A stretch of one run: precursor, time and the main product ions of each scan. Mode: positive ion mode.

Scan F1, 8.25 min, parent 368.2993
large (above 25% of base peak): m/z 366.314, 366.055, 354.139, 324.319, 308.323, 281.126, 270.159, 201.057, 198.130, 95.085

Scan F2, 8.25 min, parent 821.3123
large (above 25% of base peak): m/z 817.551, 793.454, 711.482, 439.214, 389.298, 357.157, 280.153, 243.942, 217.101, 152.117

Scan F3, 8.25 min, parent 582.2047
large (above 25% of base peak): m/z 580.387, 579.362, 537.325, 468.268, 428.280, 413.014, 325.348, 311.276, 217.230, 178.092

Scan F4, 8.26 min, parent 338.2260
large (above 25% of base peak): m/z 149.133, 142.125, 135.118, 125.098, 122.107, 121.103, 111.118, 107.085, 97.067, 95.085

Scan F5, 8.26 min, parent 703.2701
large (above 25% of base peak): m/z 592.389, 591.387, 479.261
small (below 25%): m/z 593.392, 480.253, 461.248, 423.202, 368.141, 367.123, 349.112

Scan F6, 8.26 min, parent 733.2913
large (above 25% of base peak): m/z 731.487, 731.430, 730.513, 729.502, 690.500, 648.904, 292.161, 163.112, 149.057, 117.092

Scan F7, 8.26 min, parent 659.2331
large (above 25% of base peak): m/z 657.424, 599.435, 577.452, 417.282, 357.255, 353.207, 333.148, 269.151, 251.147, 223.143

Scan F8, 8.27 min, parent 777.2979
large (above 25% of base peak): m/z 775.532, 717.537, 610.398, 381.293, 322.140, 320.260, 250.085, 230.147, 222.080, 221.080

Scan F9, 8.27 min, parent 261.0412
large (above 25% of base peak): m/z 248.131, 233.113, 232.126, 221.161, 217.107, 206.778, 203.088, 201.223, 134.091

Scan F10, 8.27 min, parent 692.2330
large (above 25% of base peak): m/z 690.514, 689.510, 633.452, 632.452, 211.063
small (below 25%): m/z 581.356, 580.349, 256.160, 200.091, 193.053

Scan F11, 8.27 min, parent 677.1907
large (above 25% of base peak): m/z 339.344, 338.339, 321.314, 303.300
small (below 25%): m/z 617.393, 505.276, 233.084, 161.097, 109.100, 97.067

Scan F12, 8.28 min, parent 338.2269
large (above 25% of base peak): m/z 149.131, 135.115, 121.103, 114.092, 111.082, 109.102, 107.086, 100.073, 97.101, 95.086

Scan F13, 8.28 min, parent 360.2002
large (above 25% of base peak): m/z 290.192, 269.303, 268.292, 186.231, 158.960, 102.026
small (below 25%): m/z 183.779

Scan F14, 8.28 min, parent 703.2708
large (above 25% of base peak): m/z 592.394, 591.386, 479.262
small (below 25%): m/z 701.522, 591.517, 481.259, 480.254, 423.187, 367.138, 163.074

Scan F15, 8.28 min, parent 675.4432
large (above 25% of base peak): m/z 338.342, 321.315
small (below 25%): m/z 617.398, 339.348, 303.305, 282.277, 251.093, 219.214, 163.147, 135.115

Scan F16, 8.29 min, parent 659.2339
large (above 25% of base peak): m/z 599.438, 578.466, 577.473, 547.349, 334.125, 333.147, 306.116, 279.151, 269.151, 223.145

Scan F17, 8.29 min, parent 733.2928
large (above 25% of base peak): m/z 717.734, 613.367, 508.286, 388.243, 302.131, 293.171, 226.952, 163.113, 158.964, 114.087

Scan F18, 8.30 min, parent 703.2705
large (above 25% of base peak): m/z 592.385, 591.382
small (below 25%): m/z 700.570, 593.394, 480.270, 479.260, 405.181, 365.141, 235.071, 226.945

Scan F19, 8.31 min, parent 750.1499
large (above 25% of base peak): m/z 711.379, 710.382, 709.378
small (below 25%): m/z 748.503, 747.507, 712.380, 695.349, 694.355, 693.351, 251.091

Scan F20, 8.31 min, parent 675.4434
large (above 25% of base peak): m/z 673.477, 617.410, 338.337, 321.313, 303.300, 279.089, 261.072, 247.234, 221.086, 187.075

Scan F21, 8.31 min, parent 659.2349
large (above 25% of base peak): m/z 600.448, 599.432, 578.464, 577.472, 550.337, 465.330, 335.267, 334.126, 333.148, 223.140

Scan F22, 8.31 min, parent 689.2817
large (above 25% of base peak): m/z 687.482, 686.420, 653.403, 627.405, 621.419, 606.411, 445.241, 417.268, 179.068, 129.991

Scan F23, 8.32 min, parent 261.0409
large (above 25% of base peak): m/z 248.121, 247.125, 233.113, 220.084, 205.093, 192.881, 191.813, 186.114, 126.963, 108.077

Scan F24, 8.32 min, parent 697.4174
large (above 25% of base peak): m/z 361.325, 360.321, 181.047
small (below 25%): m/z 653.311, 298.347, 283.138, 253.072, 241.996, 227.090, 161.057

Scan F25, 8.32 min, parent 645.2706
large (above 25% of base peak): m/z 643.469, 642.434, 588.422, 527.333, 373.298, 171.018, 138.010, 137.010, 121.014, 108.971

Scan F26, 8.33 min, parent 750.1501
large (above 25% of base peak): m/z 711.378, 710.382, 709.380
small (below 25%): m/z 713.386, 712.382, 696.352, 695.346, 694.350, 693.349, 653.313

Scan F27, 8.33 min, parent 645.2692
large (above 25% of base peak): m/z 643.473, 643.433, 642.919, 311.080, 291.108, 153.006, 137.008, 127.077, 122.993, 121.015

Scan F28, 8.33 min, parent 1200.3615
large (above 25% of base peak): m/z 1070.869, 703.498, 677.346, 556.721, 509.434, 439.147, 353.809, 301.170, 219.174, 197.978

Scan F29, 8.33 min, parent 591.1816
large (above 25% of base peak): m/z 589.430, 531.350, 525.280, 480.275, 479.267, 459.190, 184.891, 184.075, 167.072, 149.061

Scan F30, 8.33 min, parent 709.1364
large (above 25% of base peak): m/z 707.502, 707.489, 707.458, 707.444, 707.238, 707.164, 706.511, 705.507
small (below 25%): m/z 593.385, 269.241

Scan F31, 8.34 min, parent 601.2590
large (above 25% of base peak): m/z 599.402, 599.364, 598.397, 597.922, 511.386, 422.430, 257.925, 239.085, 197.012, 153.061

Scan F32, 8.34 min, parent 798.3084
large (above 25% of base peak): m/z 796.542, 796.354, 795.545, 783.594, 688.435, 686.459, 574.328, 330.234, 279.157, 153.061

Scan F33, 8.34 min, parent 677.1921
large (above 25% of base peak): m/z 675.472, 674.451, 279.087, 239.094, 233.082, 215.065, 205.084, 193.080, 175.038, 117.073

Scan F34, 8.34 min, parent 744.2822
large (above 25% of base peak): m/z 742.511, 741.521, 709.376, 655.347, 379.215, 290.137, 252.089, 251.090, 235.151, 177.093

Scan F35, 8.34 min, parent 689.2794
large (above 25% of base peak): m/z 686.471, 686.427, 678.408, 656.902, 577.427, 371.117, 306.125, 281.039, 279.140, 225.049

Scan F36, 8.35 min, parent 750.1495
large (above 25% of base peak): m/z 711.379, 710.382, 709.379
small (below 25%): m/z 712.382, 696.353, 695.347, 694.354, 693.349, 653.317, 631.424

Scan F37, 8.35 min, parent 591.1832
large (above 25% of base peak): m/z 589.415, 588.992, 533.374, 481.298, 479.259, 419.228, 369.152, 213.075, 211.055, 193.048

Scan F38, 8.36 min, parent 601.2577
large (above 25% of base peak): m/z 598.904, 598.391, 498.448, 484.365, 436.216, 394.775, 309.992, 296.857, 259.177, 226.950

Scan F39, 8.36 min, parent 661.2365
large (above 25% of base peak): m/z 659.471, 601.446, 593.393, 550.342, 549.339, 466.349, 465.333, 345.251, 225.076, 223.145

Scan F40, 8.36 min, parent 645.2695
large (above 25% of base peak): m/z 643.418, 642.406, 587.429, 531.509, 500.276, 173.008, 152.999, 137.009, 134.993, 125.104

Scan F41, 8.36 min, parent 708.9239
large (above 25% of base peak): m/z 707.162, 706.530, 706.459, 705.523, 592.383, 581.649, 518.250, 480.250, 439.201, 279.167

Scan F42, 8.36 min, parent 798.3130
large (above 25% of base peak): m/z 795.539, 733.545, 687.454, 686.446, 673.482, 656.398, 574.339, 556.327, 388.142, 194.121

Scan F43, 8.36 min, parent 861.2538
large (above 25% of base peak): m/z 527.298, 471.231, 416.178, 415.175, 332.186, 163.111, 107.051
small (below 25%): m/z 563.222, 528.348, 149.056

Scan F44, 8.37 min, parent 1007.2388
large (above 25% of base peak): m/z 941.598, 940.594, 939.592
small (below 25%): m/z 1004.242, 1003.666, 939.464, 939.244, 938.122, 832.533, 646.937

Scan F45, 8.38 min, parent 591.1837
large (above 25% of base peak): m/z 589.405, 533.382, 531.365, 481.280, 480.270, 479.258, 421.260, 213.078, 211.061, 173.074

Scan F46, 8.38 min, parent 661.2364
large (above 25% of base peak): m/z 577.377, 549.333, 437.211, 377.195, 225.077, 207.063, 180.070, 179.069, 151.077, 103.064

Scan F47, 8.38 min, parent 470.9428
large (above 25% of base peak): m/z 469.388, 234.035, 172.114, 116.053
small (below 25%): m/z 433.883, 351.153, 252.944, 173.118, 129.983, 128.145

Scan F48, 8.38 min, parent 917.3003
large (above 25% of base peak): m/z 731.423, 581.240, 528.304, 527.301, 472.249, 471.233, 416.175, 415.177, 259.169, 163.114

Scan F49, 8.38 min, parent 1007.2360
large (above 25% of base peak): m/z 940.602, 939.594
small (below 25%): m/z 942.597, 941.602, 661.406, 591.394, 265.969, 256.082, 149.047, 105.879

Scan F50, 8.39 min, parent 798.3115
large (above 25% of base peak): m/z 796.545, 686.460, 656.403, 630.416, 587.366, 575.340, 574.335, 560.306, 556.333, 332.136

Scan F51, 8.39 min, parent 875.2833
large (above 25% of base peak): m/z 873.616, 872.621, 872.428, 703.444, 700.477, 323.111, 287.106, 278.114, 259.093, 231.094

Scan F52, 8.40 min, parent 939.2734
large (above 25% of base peak): m/z 662.398, 661.408, 639.426, 565.411, 395.203, 343.169, 265.959, 243.942, 219.178, 171.843

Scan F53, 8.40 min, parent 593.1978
large (above 25% of base peak): m/z 591.385, 554.372, 545.368, 533.376, 482.276, 481.276, 281.294, 213.076, 167.069, 121.068

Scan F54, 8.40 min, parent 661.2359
large (above 25% of base peak): m/z 658.460, 601.441, 599.414, 549.338, 437.211, 252.875, 225.074, 207.069, 179.068, 129.988

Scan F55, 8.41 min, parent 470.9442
large (above 25% of base peak): m/z 469.385, 172.115
small (below 25%): m/z 424.192, 394.143, 341.270, 300.987, 271.870, 184.892, 173.117, 116.053

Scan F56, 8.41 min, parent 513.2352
large (above 25% of base peak): m/z 511.472, 510.379, 452.706, 385.881, 269.166, 243.935, 203.023, 174.018, 116.074, 107.968

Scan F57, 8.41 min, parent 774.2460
large (above 25% of base peak): m/z 772.498, 714.490, 663.402, 601.354, 545.313, 335.219, 334.169, 260.174, 249.116, 226.951

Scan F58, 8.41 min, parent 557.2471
large (above 25% of base peak): m/z 554.853, 553.880, 529.182, 528.623, 502.416, 439.127, 315.986, 311.277, 126.016, 107.968

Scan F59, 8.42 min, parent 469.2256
large (above 25% of base peak): m/z 467.312, 448.928, 204.099, 172.115, 117.058, 116.053, 108.084
small (below 25%): m/z 433.245, 301.750, 115.056

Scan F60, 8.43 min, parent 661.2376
large (above 25% of base peak): m/z 549.339, 489.321, 434.244, 377.194, 226.081, 225.076, 197.083, 179.072, 152.077
small (below 25%): m/z 133.074

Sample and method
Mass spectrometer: maXis
Extract: methanol
Method: Bruker maXis qTOF, C18, positive ESI, data-dependent MS/MS
Run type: standard
Material: RIBALININE
Title: Pretwick Phytochemical Library (NIH)
